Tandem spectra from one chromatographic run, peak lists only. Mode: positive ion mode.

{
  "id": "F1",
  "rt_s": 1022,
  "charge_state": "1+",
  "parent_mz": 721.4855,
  "ions": [[721.4862, 100], [335.2175, 14], [353.2296, 14], [391.2437, 8], [409.2557, 7], [450.2203, 4], [206.8286, 3]]
}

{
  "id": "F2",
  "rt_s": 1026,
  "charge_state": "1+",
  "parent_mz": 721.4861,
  "ions": [[721.4849, 100], [353.2292, 25], [335.2188, 10], [409.2554, 8], [391.2483, 6], [248.0967, 4], [160.8735, 4]]
}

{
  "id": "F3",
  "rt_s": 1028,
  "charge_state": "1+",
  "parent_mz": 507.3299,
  "ions": [[507.3289, 100], [173.5001, 29], [173.5191, 20], [420.9901, 8], [153.4127, 6], [244.5287, 6], [412.6992, 5]]
}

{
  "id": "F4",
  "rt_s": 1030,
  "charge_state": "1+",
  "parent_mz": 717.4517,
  "ions": [[717.4532, 100], [349.1975, 25], [405.2252, 15], [335.2187, 15], [461.2036, 7]]
}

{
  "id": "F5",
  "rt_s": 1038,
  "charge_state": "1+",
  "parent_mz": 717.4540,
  "ions": [[717.4541, 100], [349.1974, 21], [405.2232, 11], [335.2182, 9], [190.8335, 7], [395.0360, 6], [179.8020, 6], [307.9929, 5], [213.9904, 5]]
}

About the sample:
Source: Sorghum bicolor
Instrument: Orbitrap Fusion
Preparation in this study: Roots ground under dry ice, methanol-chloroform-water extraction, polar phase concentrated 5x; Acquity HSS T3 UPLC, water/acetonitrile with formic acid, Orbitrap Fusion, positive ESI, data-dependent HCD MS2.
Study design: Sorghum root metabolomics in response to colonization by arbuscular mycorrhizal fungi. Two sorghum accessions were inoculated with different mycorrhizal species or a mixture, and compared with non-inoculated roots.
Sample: method: HSS T3 reversed-phase LC, positive ESI, Orbitrap Fusion; strain: accession PI56; material: root
Title: Sorghum Root Metabolomics
Accession: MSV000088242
